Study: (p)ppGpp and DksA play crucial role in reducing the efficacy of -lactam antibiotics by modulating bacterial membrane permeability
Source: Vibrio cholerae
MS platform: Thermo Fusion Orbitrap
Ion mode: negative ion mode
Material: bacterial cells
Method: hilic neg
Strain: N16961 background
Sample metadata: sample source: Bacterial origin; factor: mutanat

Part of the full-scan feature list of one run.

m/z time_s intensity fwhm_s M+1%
160.842 10 1.8e5 44 -
162.839 14 1.7e5 44 3
666.060 51 7.4e4 7 -
105.960 53 8.8e4 5 -
265.148 54 7.6e6 9 12
485.283 54 2.3e6 9 31
309.174 54 7.3e5 9 15
293.180 54 6.1e5 7 13
353.200 54 3.3e5 9 17
473.283 54 3.1e5 7 29
421.227 54 1.3e5 7 22
353.216 54 1.1e5 9 -
339.081 54 7.8e4 7 -
437.177 54 7.6e4 9 -
197.808 54 6.7e4 5 -
363.125 54 6.5e4 5 -
195.811 54 6.4e4 5 -
413.133 54 6.3e4 9 -
325.184 56 7.2e6 7 19
339.200 56 6.6e6 9 20
311.169 56 5.9e6 7 18
297.153 56 2.7e6 7 17
397.227 56 1.4e5 7 21
423.161 56 1.1e5 7 23
409.146 56 1.0e5 7 20
309.153 56 8.6e4 9 16
353.179 56 8.5e4 9 20
134.894 56 7.6e4 12 -
323.169 56 7.6e4 9 -
337.184 56 6.5e4 7 -
279.127 56 6.5e4 9 -
395.130 56 6.4e4 9 -
399.117 56 6.4e4 7 21
441.253 56 6.1e4 7 23
745.503 58 6.8e5 9 44
275.169 58 2.8e5 7 16
339.164 58 1.6e5 7 18
325.148 58 1.4e5 7 17
341.179 58 1.1e5 7 22
327.164 58 1.1e5 9 17
311.133 58 6.5e4 7 -
719.487 60 1.4e6 9 45
717.472 60 4.5e5 7 40
264.830 60 1.4e5 9 -
157.901 60 1.3e5 9 -
691.456 60 9.3e4 7 -
693.472 60 8.1e4 7 -
283.264 62 2.8e6 7 19
112.985 62 1.6e6 9 2
199.881 62 1.5e5 9 -
178.880 62 6.2e4 11 -
255.233 63 2.6e6 7 17
281.249 63 5.4e5 7 18
488.238 63 1.2e5 7 21
251.202 63 1.0e5 7 -
126.905 63 9.1e4 12 -
68.996 63 8.7e4 7 -
269.249 63 7.4e4 7 -
239.129 63 6.0e4 7 -
434.266 65 1.7e7 9 25
374.245 65 1.7e7 9 23
253.217 65 9.6e6 7 17
227.202 65 9.1e6 7 15
420.251 65 3.9e6 9 24
269.212 65 2.6e6 7 18
389.291 65 1.9e6 7 22
410.222 65 1.3e6 9 22
225.186 65 1.3e6 7 15
417.251 65 1.1e6 9 20
417.322 65 5.9e5 7 20
433.228 65 5.5e5 9 -
390.240 65 4.4e5 7 20
361.187 65 3.4e5 5 -
301.166 65 3.1e5 5 -
297.244 65 3.1e5 9 18
375.275 65 2.5e5 5 20
785.474 65 2.2e5 7 45
347.172 65 2.0e5 5 -
277.181 65 2.0e5 9 -
271.228 65 1.6e5 11 16
313.079 65 1.6e5 7 -
749.498 65 1.4e5 5 -
325.179 65 1.3e5 5 -
351.194 65 1.3e5 7 -
199.007 65 1.2e5 9 -
295.228 65 9.8e4 9 25
403.307 65 9.6e4 7 -
223.170 65 9.5e4 7 -
757.169 65 9.4e4 7 49
329.047 65 9.4e4 7 -
365.247 65 8.5e4 5 -
213.186 65 8.5e4 9 -
241.217 65 7.6e4 7 -
473.218 67 3.5e6 9 29
239.060 67 8.4e5 7 -
199.170 67 8.2e5 7 13
241.181 67 7.3e5 9 16
197.155 67 5.4e5 7 -
293.176 67 3.2e5 9 21
243.197 67 3.1e5 9 14
223.028 67 2.8e5 9 -
267.197 67 2.0e5 7 15
137.024 67 1.9e5 7 -
240.059 67 1.2e5 7 -
299.259 67 1.0e5 7 -
211.134 67 1.0e5 7 -
323.223 67 7.4e4 9 -
297.047 67 6.8e4 7 -
361.260 67 5.9e4 7 -
270.208 69 6.7e5 7 15
459.203 69 5.7e5 9 27
171.139 69 2.4e5 7 -
449.174 69 2.2e5 9 27
456.203 69 1.8e5 7 28
179.071 69 8.3e4 7 -
152.035 69 6.6e4 14 -
192.067 69 6.0e4 5 -
165.041 70 5.4e5 7 -
215.165 70 4.1e5 7 13
151.040 70 3.6e5 9 -
213.150 70 3.5e5 7 -
157.123 70 3.0e5 7 -
437.241 70 3.0e5 7 21
233.046 70 2.9e5 5 -
183.103 70 1.8e5 7 -
182.046 70 1.8e5 9 -
225.062 70 1.7e5 5 -
728.216 70 1.0e5 7 38
489.213 70 9.4e4 7 -
129.056 72 8.2e5 7 -
481.257 72 8.1e5 7 25
121.029 72 4.1e5 12 7
146.966 72 3.3e5 7 -
144.045 72 3.1e5 7 -
483.273 72 3.0e5 7 -
162.940 72 2.8e5 7 -
253.145 72 2.5e5 7 -
134.895 72 2.2e5 9 -
509.289 72 2.1e5 7 25
197.808 72 1.9e5 7 -
195.811 72 1.4e5 7 -
135.921 72 1.4e5 9 -
163.076 72 1.3e5 7 -
199.805 72 9.0e4 7 -
445.187 72 7.8e4 7 -
136.892 72 7.0e4 9 -
135.045 72 6.6e4 9 -
267.114 72 6.3e4 7 -
119.947 72 6.0e4 9 -
187.134 74 1.5e5 7 -
115.004 74 1.1e5 11 -
115.040 76 2.7e5 7 -
285.126 76 1.4e5 5 15
149.061 76 9.4e4 9 -
452.278 77 6.0e5 5 21
450.263 77 5.3e5 5 22
714.508 77 5.3e5 7 -
478.294 77 3.9e5 5 24
348.276 77 2.6e5 5 -
297.135 77 2.4e5 11 -
357.156 77 2.1e5 5 -
128.017 77 1.5e5 5 -
131.071 77 1.2e5 5 -
229.029 77 1.1e5 5 -
211.010 77 9.7e4 7 -
362.222 77 9.0e4 5 -
339.200 77 8.7e4 7 -
171.103 77 8.6e4 7 -
424.247 77 8.5e4 5 -
159.103 77 7.3e4 7 -
362.255 77 6.7e4 5 -
475.306 77 6.4e4 5 -
333.111 77 6.3e4 5 -
145.050 77 6.3e4 7 -
165.056 77 6.0e4 7 -
343.140 77 5.9e4 7 -
713.474 79 2.2e5 9 41
627.409 79 1.3e5 7 32
644.340 79 7.6e4 7 29
397.228 79 7.1e4 5 -
487.306 81 9.8e5 12 26
600.390 81 5.4e5 11 31
514.325 81 2.5e5 11 28
531.255 81 1.6e5 9 27
149.028 81 1.4e5 12 7
217.003 81 1.3e5 16 6
401.241 81 1.3e5 12 19
511.350 81 9.8e4 12 28
624.435 81 8.1e4 11 39
384.251 81 6.8e4 12 22
374.222 83 9.5e5 14 19
243.172 83 1.2e5 18 14
418.171 83 1.1e5 11 19
398.266 85 1.3e5 14 22
87.009 85 5.9e4 14 -
147.066 86 1.9e5 14 6
261.138 86 6.1e4 11 13
354.142 88 9.0e4 12 14
255.822 90 1.7e5 5 -
257.819 90 1.7e5 5 -
125.035 90 1.6e5 14 6
153.868 90 9.6e4 9 -
155.866 90 6.8e4 7 -
160.842 92 3.7e5 11 -
162.839 92 3.7e5 11 2
197.808 92 2.7e5 7 -
195.811 92 2.0e5 7 -
116.928 92 1.5e5 20 -
258.764 92 1.4e5 9 -
332.697 92 1.4e5 9 -
199.805 92 1.2e5 7 -
334.694 92 1.0e5 9 -
332.059 92 1.0e5 16 11
256.767 92 9.3e4 9 -
330.700 92 7.9e4 9 -
260.762 92 7.2e4 9 -
316.723 92 6.7e4 9 -
134.894 93 7.9e5 16 -
293.055 93 3.4e5 12 9
136.892 93 2.6e5 16 -
277.060 93 2.4e5 11 11
92.928 93 2.3e5 21 -
330.098 93 1.9e5 16 15
94.925 93 1.6e5 20 -
162.842 93 1.1e5 9 -
220.971 93 1.0e5 12 -
182.834 93 9.5e4 12 -
184.831 93 9.4e4 12 -
135.895 93 8.9e4 18 -
309.084 95 7.2e5 18 12
345.061 95 2.1e5 18 15
229.156 95 6.4e4 43 16
112.896 97 1.0e5 62 -
108.902 99 8.5e5 62 -
110.899 101 5.9e5 62 -
111.020 106 2.7e6 18 4
166.051 106 6.8e4 20 -
263.044 109 7.8e4 25 11
298.070 111 1.1e5 39 11
165.019 116 9.7e4 12 -
694.002 122 7.7e4 32 -
410.222 131 1.2e5 9 -
360.072 132 1.3e5 28 15
836.675 132 8.7e4 37 116
462.990 132 8.6e4 39 45
837.507 132 7.0e4 36 -
838.007 134 1.7e5 37 49
836.010 134 1.3e5 34 77
838.672 134 9.2e4 34 90
695.999 134 8.9e4 30 -
409.986 134 8.4e4 32 32
695.333 134 8.3e4 34 15
329.483 134 7.9e4 30 -
330.481 134 7.4e4 21 -
838.506 134 7.2e4 32 114
498.325 134 7.2e4 28 15
328.484 134 7.0e4 30 -
836.509 134 6.1e4 32 -
94.990 136 1.2e5 28 -
694.667 136 9.5e4 36 17
301.983 136 6.4e4 36 -
945.012 136 6.3e4 37 85
70.946 138 5.1e5 39 -
140.976 138 4.8e5 34 -
142.973 138 4.8e5 36 -
72.943 138 4.2e5 39 -
195.976 138 2.4e5 36 -
87.972 138 2.3e5 36 -
80.975 138 1.9e5 23 -
125.946 138 1.8e5 34 -
123.949 138 1.6e5 36 -
144.970 138 1.6e5 36 -
197.973 138 1.3e5 32 -
82.972 138 9.3e4 25 -
74.940 138 8.0e4 41 -
498.991 138 6.3e4 34 -
193.979 140 1.9e5 36 -
89.969 140 1.7e5 34 -
106.923 140 6.8e4 34 -
101.024 141 7.1e5 9 4
117.019 141 2.4e5 20 5
116.035 141 7.1e4 21 -
173.005 143 7.1e4 14 -
160.842 145 1.8e5 21 -
257.044 147 4.2e5 27 9
144.030 147 1.2e5 7 -
190.018 147 1.0e5 7 -
122.025 148 7.9e6 7 7
302.066 148 1.3e6 11 11
229.156 148 2.8e5 7 -
171.008 148 2.2e5 14 5
133.050 148 2.0e5 12 5
162.839 148 1.9e5 21 -
110.976 148 1.2e5 7 -
280.037 148 8.8e4 19 -
115.004 148 7.9e4 18 -
240.065 148 7.7e4 18 -
231.045 148 7.0e4 7 -
155.010 150 7.0e6 7 5
111.020 150 3.2e6 7 4
145.050 150 3.1e6 9 6
399.079 150 2.8e6 5 15
430.110 150 1.7e5 5 -
127.040 150 1.5e5 9 -
184.831 150 7.3e4 14 -
101.061 150 7.1e4 177 -
89.024 152 1.9e6 9 3
134.895 152 4.8e5 46 -
134.047 152 3.8e5 34 6
136.892 152 1.5e5 46 -
142.975 152 1.2e5 7 -
256.767 152 6.0e4 16 -
333.094 154 1.1e5 5 -
197.808 154 7.2e4 27 -
227.104 156 9.1e4 7 -
374.245 156 8.9e4 5 -
434.266 156 8.7e4 5 -
332.697 156 6.8e4 14 -
279.039 157 1.5e7 21 10
135.031 157 2.3e6 28 5
258.764 157 8.2e4 16 -
282.896 157 7.2e4 16 8
215.140 157 6.9e4 7 -
182.834 157 6.7e4 14 -
320.870 157 6.4e4 16 -
243.062 159 4.0e6 21 10
306.058 159 2.4e5 18 10
286.177 159 1.0e5 9 12
289.068 161 4.4e5 12 11
303.083 161 3.5e5 19 12
327.024 161 6.7e4 12 10
274.094 164 1.1e7 7 12
549.194 164 1.7e6 7 25
310.070 164 9.8e5 9 12
518.163 164 8.9e5 11 21
348.026 164 2.3e5 7 11
337.089 164 1.6e5 11 14
421.958 164 6.7e4 9 16
324.095 166 2.1e5 25 14
357.214 166 8.8e4 11 17
326.111 168 5.4e5 27 14
312.095 168 2.4e5 18 14
266.090 168 2.1e5 21 10
493.204 168 9.6e4 5 -
218.103 170 2.2e6 7 10
160.061 170 6.7e5 7 6
300.182 170 6.4e5 7 16
231.135 170 4.1e5 7 12
152.996 170 3.5e5 5 -
254.080 170 2.8e5 7 -
256.077 170 8.7e4 7 -
302.172 170 7.6e4 7 -
199.038 170 7.0e4 9 -
421.110 170 5.8e4 9 -
128.035 172 3.7e6 7 5
137.035 172 1.0e6 7 7
146.046 172 8.0e5 7 -
185.022 172 6.1e5 7 5
217.119 172 3.5e5 7 8
257.151 172 2.0e5 7 -
288.157 172 1.7e5 9 -
147.030 172 1.6e5 7 -
93.046 172 1.5e5 5 -
131.035 172 1.4e5 20 6
132.030 172 1.3e5 7 -
116.035 172 1.1e5 9 -
485.273 172 9.9e4 7 -
327.095 172 9.4e4 5 -
343.199 172 9.1e4 7 -
187.109 172 8.2e4 9 -
171.030 172 7.9e4 7 -
199.072 172 7.6e4 5 -
201.968 172 6.9e4 7 -
200.986 172 6.8e4 5 -
211.001 172 6.8e4 5 -
88.004 172 6.5e4 7 -
318.167 172 6.4e4 5 -
232.083 172 6.1e4 7 -
201.124 172 6.0e4 7 -
144.066 172 6.0e4 9 -
177.040 173 1.3e6 11 7
187.072 173 7.3e5 7 7
283.069 173 4.4e5 7 11
258.146 173 2.7e5 7 12
149.045 173 2.5e5 14 5
227.140 173 2.2e5 12 11
87.009 173 2.0e5 12 -
187.098 173 1.8e5 7 -
75.009 173 1.5e5 11 -
274.141 173 1.4e5 7 -
244.130 173 1.4e5 7 -
370.235 173 1.1e5 9 -
185.057 173 8.9e4 9 -
200.056 173 8.5e4 9 -
243.135 173 7.8e4 7 -
165.023 173 7.7e4 11 -
359.194 173 6.2e4 7 -
332.162 173 6.1e4 7 -
323.089 173 6.0e4 7 -
173.057 173 5.9e4 7 -
